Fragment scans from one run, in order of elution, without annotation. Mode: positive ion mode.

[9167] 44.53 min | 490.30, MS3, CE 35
top (>50%):
245.1341,246.1289
low (<5%):
343.1677,392.9505

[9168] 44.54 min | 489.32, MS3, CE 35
top (>50%):
245.1645
low (<5%):
227.3763,246.2279

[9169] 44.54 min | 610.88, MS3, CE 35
top (>50%):
245.1800,588.3322
high (20-50%):
562.8288
mid (5-20%):
217.1135,225.7860

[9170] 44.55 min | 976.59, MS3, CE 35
top (>50%):
714.5377
high (20-50%):
489.6653,751.4882
mid (5-20%):
443.2477,528.3403,551.7327,586.5564,588.5793,686.6300,696.5655,811.4426

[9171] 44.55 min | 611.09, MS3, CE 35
top (>50%):
217.2092,245.0195,488.8881
high (20-50%):
263.0300,528.4415,562.5396
mid (5-20%):
226.2939,374.2674,392.3352,491.2086,557.5978,588.4723,589.6039,596.6379

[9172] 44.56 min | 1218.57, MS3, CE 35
top (>50%):
714.4703,958.4969,974.6196,1200.6118
mid (5-20%):
546.6148,615.5571,627.5599,645.5913,696.3484,699.8571,736.4942,749.4850,823.5207,843.5137,861.9025,877.3318,940.6362,1055.4464,1121.1599,1149.6202
low (<5%):
436.2557,468.0914,482.1567,520.6130,631.5525,633.6920,730.6725,732.3457,795.5684,829.1547,830.1241,868.8613,946.3779,959.2964,965.6190,1190.9460

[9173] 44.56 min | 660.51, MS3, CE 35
top (>50%):
470.0707,529.4064,604.3621,648.7048
high (20-50%):
276.9615,288.3610,401.6439,425.3497,433.9163,441.5301,506.9599,530.2424,622.1322,624.6536,644.7331,650.2459
mid (5-20%):
229.2083,308.0876,339.4788,373.7463,417.3086,450.6378,456.8073,474.7726,526.9271,531.4511,548.3209,596.0555,617.6490,627.8516,634.9338,640.2542,642.4443,643.4730,645.3840,651.0547

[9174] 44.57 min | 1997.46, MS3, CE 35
top (>50%):
1995.2717
high (20-50%):
1864.4878,1894.9805,1985.1392,1994.1658
mid (5-20%):
1839.3232,1882.0847,1907.6248,1909.4746,1926.0989,1930.2957,1937.1404,1948.7043,1949.3965,1950.3804,1957.6438,1960.4644,1972.5642,1977.9026,1980.7571,1983.1091,1985.7942,1990.3933,1991.7422
low (<5%):
1880.3972,1889.3850,1932.8306,1934.8955,1956.0046,1964.1685,1970.2991,1983.9211,1987.3728,1988.6733,1992.4600,1993.5154

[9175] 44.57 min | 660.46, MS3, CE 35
top (>50%):
470.0895,526.5376,529.3816,530.6211,531.4755,574.2244
high (20-50%):
312.8815,361.1426,365.7623,483.4864,490.1214,540.9890,598.4681,603.3783,605.1757,607.5840,613.3986,625.6887,642.6446
mid (5-20%):
253.3370,294.9568,334.2224,372.3080,378.8275,383.0906,475.5216,487.7355,517.8579,548.1133,565.1249,590.9962,612.4835,624.8128,643.6177,650.8875,651.7516

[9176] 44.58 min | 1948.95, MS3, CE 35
top (>50%):
1924.6208,1933.1855
high (20-50%):
1776.5017,1836.5820,1843.3960,1863.8149,1900.5759,1908.8625,1912.2563,1918.3767,1922.3384,1929.2131
mid (5-20%):
1676.6331,1773.4761,1812.4822,1818.6650,1834.0315,1844.2385,1881.4104,1884.1265,1887.5298,1905.8064,1913.7253,1923.1443,1927.7590,1937.1375,1938.5698,1940.5212,1943.2346,1944.2197,1945.1443,1946.1938
low (<5%):
1734.1167,1751.2107,1916.3191,1930.1514

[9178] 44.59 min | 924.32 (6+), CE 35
top (>50%):
875.8804,964.3286,991.1607,1113.0391,1974.5807,1998.4172
high (20-50%):
790.1613,818.6105,904.0434,944.7128,976.6977,1167.2708,1205.0895,1971.9073,1977.1356,1990.3142
mid (5-20%):
803.0302,819.4075,834.8726,873.9736,882.5799,883.3761,902.9734,965.2969,977.7071,1020.7245,1032.5728,1070.3716,1102.4268,1918.1921,1931.4017,1962.4896,1971.0258,1986.4041,1993.5128,1997.0841

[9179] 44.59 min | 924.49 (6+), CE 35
top (>50%):
875.8860
high (20-50%):
790.1979,818.4907,819.2303,882.8690,904.0786,944.7747,964.1455,964.9619,976.8227,991.2418,1113.0308,1167.4181,1205.0708,1965.3176,1975.8319
mid (5-20%):
774.6052,802.8797,834.8229,874.1801,903.2355,977.6663,978.3060,1020.7845,1032.7034,1070.3994,1102.1350,1102.8800,1166.2986,1302.1791,1321.0719,1921.5334,1960.0150,1974.8121,1981.5446,1991.3073

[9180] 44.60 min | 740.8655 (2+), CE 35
top (>50%):
610.9102,1200.4937,1218.6232
high (20-50%):
263.1457,817.3320,827.9872,976.6691,1124.1686
mid (5-20%):
244.9085,392.2632,480.0385,487.1484,588.6382,602.5550,612.1736,713.6141,714.5089,780.7679,816.4229,829.3404,842.6291,872.3586,875.4199,888.7878,893.5737,923.4517,958.7314,1071.7078,1089.7474,1220.6757
low (<5%):
458.4676,459.3201,505.3163,586.5621,1062.4944,1125.6973

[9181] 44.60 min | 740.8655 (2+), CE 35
top (>50%):
611.0419,1200.6255
high (20-50%):
263.1175,976.5709,1201.6350,1218.6173,1219.6005
mid (5-20%):
487.2010,588.4609,714.5618,860.8513,875.4545,893.5496,958.5392,977.6191,1089.5645,1220.6808
low (<5%):
264.1057,339.9404,392.1901,505.2517,589.3234,601.1094,712.3361,715.5092,751.3439,806.1292,838.0106,838.6337,857.3437,876.5830,894.5906,959.5312,1071.6118,1072.6321,1090.6761

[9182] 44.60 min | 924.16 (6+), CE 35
top (>50%):
818.6160,875.6730,903.8643,990.9312,1903.6500,1969.5463,1987.2488,1988.7878
high (20-50%):
790.0700,874.1517,882.7509,944.6150,945.2236,964.0110,964.6616,976.5945,1032.4325,1112.8160,1167.2117,1204.7319,1888.3551,1942.4850,1945.5643,1953.4666,1973.6023,1982.1451,1994.1857,1995.3400,1996.8929
mid (5-20%):
903.0158,1020.5218,1069.9738,1070.8904,1918.8248,1960.4342,1965.4598

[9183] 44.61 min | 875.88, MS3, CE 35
top (>50%):
738.3214,755.5483,768.7062,793.4460,811.3170,822.3386
high (20-50%):
574.3168,628.5197,632.5325,664.6378,678.5871,681.8059,693.7051,714.4742,745.8925,774.7099,775.4284,828.6273,845.0352,853.7546
mid (5-20%):
247.1537,388.1622,389.6533,423.0443,453.4987,478.0641,535.1186,646.0718,680.5129,689.5175,765.2204,805.8456,818.2256,819.7624,823.9009,825.1652

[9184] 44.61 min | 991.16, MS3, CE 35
top (>50%):
876.1129,897.5790,937.7322
high (20-50%):
277.3405,793.6927,870.1200,902.9978,935.8158,939.8280
mid (5-20%):
340.1053,756.5376,777.3859,779.6960,855.9020,894.3643,903.7489,954.4060
low (<5%):
687.5781

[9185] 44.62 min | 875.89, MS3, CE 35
top (>50%):
606.2438,659.1174,733.8442,793.5441,795.7637,810.6511,816.8652,820.1758,834.9966
high (20-50%):
474.5309,600.7678,627.7563,665.3704,708.2146,715.2335,746.5701,755.7479,757.0547,775.0273,792.8388,799.6420,811.4908,826.2746,843.3660,847.4570,864.1275
mid (5-20%):
293.0276,389.3611,629.6019,646.5370,701.9114,732.4316,822.3817,844.0532,853.7800,858.4136

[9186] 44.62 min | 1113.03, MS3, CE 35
top (>50%):
876.2974,977.7871,1020.6252,1027.0808,1032.6025,1064.6885,1095.5996
high (20-50%):
867.6150,933.5188,997.0967,1037.6357,1041.2618,1050.2200,1052.4252,1060.3478,1062.4827,1083.8660
mid (5-20%):
474.6113,613.3829,758.3254,777.5747,792.3071,876.9359,887.7612,891.9861,929.1262,932.9058,954.4762,986.3628,993.9712,1008.5031,1009.3683,1043.9121,1070.5459,1076.1643,1098.6689

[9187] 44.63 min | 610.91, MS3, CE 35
top (>50%):
216.9651,398.5510,496.0200

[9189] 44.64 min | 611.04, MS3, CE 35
top (>50%):
263.1278
high (20-50%):
245.1685,472.0419,528.3612
mid (5-20%):
217.3465,326.2272

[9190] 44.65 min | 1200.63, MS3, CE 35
top (>50%):
714.6630,958.6650
mid (5-20%):
489.3840,518.3882,857.9208,922.7820
low (<5%):
388.9081

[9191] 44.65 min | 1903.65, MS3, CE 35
top (>50%):
1854.8746,1884.5105
high (20-50%):
1897.3444
mid (5-20%):
1813.4596,1822.1571,1832.6954,1845.2726,1856.7335,1858.3735,1888.6525,1890.4558,1894.6161
low (<5%):
630.3550,1552.5629,1575.6979,1665.3102,1685.7001,1701.7351,1794.2239,1810.0486,1839.9631,1850.1166,1851.2843,1852.9972,1857.3668,1862.0140,1869.2505,1870.8107,1875.1978,1876.9537,1878.5189,1886.5507,1887.5426,1889.5492,1891.8961,1902.0253

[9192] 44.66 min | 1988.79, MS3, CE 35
top (>50%):
1919.6917
high (20-50%):
1841.5986,1955.4172,1982.5662
mid (5-20%):
1871.3906,1874.5557,1892.4727,1922.8181,1935.8455,1944.6135,1945.3184,1951.5083,1954.3196,1960.8167,1961.9304,1964.8745,1968.2190,1969.1033,1973.0808,1975.3970,1977.3618,1978.4109,1981.4021
low (<5%):
1847.0520,1900.5876,1904.9927,1907.2585,1917.5085,1924.1360,1934.1982,1936.9358,1941.2805,1962.8020,1974.0173,1985.3999,1986.6731

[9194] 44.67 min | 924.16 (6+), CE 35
top (>50%):
818.6777,875.8197,903.8889,964.3410,1112.8853,1937.1176,1955.4357,1979.6710,1986.0754
high (20-50%):
790.1880,882.6496,944.7077,976.8054,991.0866,1167.2417,1204.7699,1878.1344,1927.0616,1941.2313,1969.5226,1994.7130,1995.8279
mid (5-20%):
978.0900,1020.6793,1070.2059,1102.3076,1259.4167,1864.7332,1900.5725,1913.9440,1944.7614,1967.3909,1973.8390,1981.6711,1990.9550,1991.9052

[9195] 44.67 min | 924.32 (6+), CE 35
top (>50%):
818.7015,875.8272,991.2672
high (20-50%):
790.1294,882.7804,903.9819,964.1533,964.7578,1113.0165,1167.4052,1204.9993,1910.7682
mid (5-20%):
802.9194,819.7045,834.9811,874.2756,903.0770,944.6880,976.8013,977.9556,1020.7649,1032.4799,1102.1345,1166.3997,1259.2172,1931.1219,1948.9572,1961.1324,1963.5839,1984.5198,1986.0632,1991.2853,1991.9850,1992.9210,1996.0292,1999.1384

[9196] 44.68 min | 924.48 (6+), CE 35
top (>50%):
818.7141,875.9271,964.3467,991.2402
high (20-50%):
790.2260,882.6032,904.1911,944.8220,976.8770,1020.9319,1070.4060,1112.9197,1167.5806,1205.0911
mid (5-20%):
774.5823,802.8766,819.6254,835.0618,874.2189,883.2542,903.0714,965.3873,978.1905,1032.4899,1068.6411,1102.2173,1103.2432,1113.5935,1166.8162,1259.1986,1899.8607,1921.1174,1921.8616,1975.9677,1986.0643,1990.1952

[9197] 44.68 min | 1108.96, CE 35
top (>50%):
819.1887,876.2635,903.4139,964.0674,964.6923,1020.8875,1070.0400,1070.8910
high (20-50%):
644.6398,790.2737,818.5509,873.9760,897.2147,945.4003,956.3595,997.3210,1032.8936,1042.6115,1064.3418,1082.5742,1094.1697
mid (5-20%):
867.9805,874.8248,893.5322,933.1631,940.4113,955.6317,965.7761,978.3105,994.2531,998.2520,1021.5541,1026.6060,1031.9132,1053.4474,1062.1339

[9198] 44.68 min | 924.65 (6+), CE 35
top (>50%):
818.8297,875.9026,903.9854
high (20-50%):
790.3718,882.8245,945.0489,964.0728,964.7981,976.8882,991.3372,1113.2782,1167.1553,1205.1932
mid (5-20%):
774.9359,803.1661,819.7892,834.8480,874.1390,897.0945,977.9246,978.7725,1021.0443,1032.4214,1070.1692,1070.9233,1102.4373,1112.6058,1166.3850,1167.8076,1259.3909,1896.8241,1979.2091,1982.5287,1983.8119,1987.5247,1989.4036

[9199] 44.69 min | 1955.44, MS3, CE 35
top (>50%):
1911.7883
high (20-50%):
1864.9939,1894.4004,1906.4417
mid (5-20%):
1766.9116,1857.1863,1875.1199,1884.0208,1904.7920,1917.1877,1919.4312,1929.7498,1931.4832,1933.4873,1934.8147,1936.7014,1937.5442,1948.6360,1951.7271,1953.2021
low (<5%):
827.4243,1673.3662,1790.4746,1840.5356,1859.9636,1884.7607,1888.0420,1895.3430,1896.2986,1897.0945,1900.4814,1901.6565,1902.3831,1922.9111,1940.4912,1950.9153

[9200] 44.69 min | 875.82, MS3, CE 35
top (>50%):
631.5040,697.9080,708.4492,777.3469,819.9414,858.5242,862.4418
high (20-50%):
605.9431,654.9366,687.3120,734.0056,840.3360,847.7328
mid (5-20%):
622.7740,794.6240,839.1104

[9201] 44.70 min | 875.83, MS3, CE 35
top (>50%):
590.0934,656.5821,793.4651,802.7520,805.7973,834.9764,845.9211,849.5521,864.0263
high (20-50%):
292.5655,293.2504,336.8214,632.3150,648.4207,660.7138,698.0635,738.2761,759.7584,770.2633,839.0689,852.4576,858.2285
mid (5-20%):
273.9904,387.4846,616.2157,652.0317,662.1373,767.9893,818.7336,851.6663,866.2145

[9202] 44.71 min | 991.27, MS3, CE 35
top (>50%):
893.8394,902.9937,937.7115
high (20-50%):
641.4284,676.1735,684.4958,703.9234,755.3599,773.9127,805.5981,888.3813,896.8840,916.2476
mid (5-20%):
551.9738,567.0336,627.9106,648.1303,651.6399,689.5582,698.5234,794.7565,862.2245,871.7122,876.0946,907.1246,908.0013,909.1422,911.2458,923.6519,965.9342
low (<5%):
462.0698,511.6320,670.7656

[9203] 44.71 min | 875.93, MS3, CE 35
top (>50%):
704.8578,797.7256,822.0920,853.7665,858.9446,862.3556
high (20-50%):
601.2289,641.9006,665.5324,689.2365,722.9814,727.3447,746.9702,769.2772,776.7402,793.3146,810.0736,819.8911,831.4053,843.3925,858.1038,866.7005
mid (5-20%):
429.2397,531.1088,549.4183,577.3123,590.4355,606.0781,616.8068,644.5780,699.1911,794.4357,825.1724,839.5173,850.0493,854.4666

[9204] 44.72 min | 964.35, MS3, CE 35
top (>50%):
644.5856,790.3693,810.5565,818.6061,898.5352,946.7542,947.4382,955.5432
high (20-50%):
627.4821,782.3671,840.0864,852.6516,892.8282,907.2233
mid (5-20%):
267.9702,337.2812,417.3169,459.1799,478.1025,498.4750,610.2465,630.6676,645.6537,726.7690,742.3908,759.8345,819.5319,848.5806,869.5154,885.7409,888.9869,913.4653,937.6758,938.4429,942.1484,954.2336

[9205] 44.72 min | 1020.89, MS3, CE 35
top (>50%):
478.4134,627.5591,873.9038,898.2253,1003.8450,1012.1190
high (20-50%):
466.2732,496.5229,644.6592,645.4998,810.5387,861.5919,927.4094,946.6395,963.7495,965.2427,969.1426,994.7261,998.7527
mid (5-20%):
366.2527,377.3038,591.7454,671.5480,672.5432,1000.2188

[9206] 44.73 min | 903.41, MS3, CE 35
top (>50%):
891.5975
high (20-50%):
469.1113,553.9152,757.0035,812.9861,820.0345,865.8276
mid (5-20%):
390.3340,763.2910

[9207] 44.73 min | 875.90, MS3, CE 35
top (>50%):
759.3037,768.7711,839.0096,847.8513
high (20-50%):
629.9983,632.7349,638.4176,681.0488,705.1102,714.4973,727.7686,763.4348,776.6279,778.5234,793.4780,801.1813,811.9684,822.4494,831.5782,835.1442,856.9001,862.9615,867.5738
mid (5-20%):
350.9915,389.4133,404.9000,479.6129,556.8003,630.7068,643.0264,649.4581,659.5322,721.3594,767.7189,769.4381,774.5797

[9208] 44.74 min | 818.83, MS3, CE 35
top (>50%):
480.3852,577.4893,801.5284,809.9388,810.5850
high (20-50%):
267.8148,512.4861,532.4229,549.4042,609.5858,644.5596,676.4708,685.4619,725.6753,745.1314,746.6060,752.4128,759.5919,796.7430
mid (5-20%):
336.1645,346.1771,446.5714,464.1934,481.4092,546.1763,550.0992,579.3602,594.2881,611.6646,628.3637,641.0187,669.1060,684.6873,753.0246,761.8431,802.6874

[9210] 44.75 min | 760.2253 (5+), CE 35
top (>50%):
727.4169,766.7718,909.0833,965.2859,998.2440,1022.0147
high (20-50%):
724.1278,735.3775,748.9477,827.7346,916.1915,1988.6790
mid (5-20%):
650.6563,687.3995,707.6799,717.2903,728.0767,729.2789,736.6370,806.6010,807.4811,867.1373,884.3587,1103.5840,1852.2604,1924.2433,1939.1057,1968.4181,1971.9877,1973.1359,1974.0934,1979.3951,1985.8749,1990.2947,1995.4315,1998.1815

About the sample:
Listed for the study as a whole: food metagenome, blank sample
Acquired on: LTQ-FT (Thermo Fisher Scientific)
Sample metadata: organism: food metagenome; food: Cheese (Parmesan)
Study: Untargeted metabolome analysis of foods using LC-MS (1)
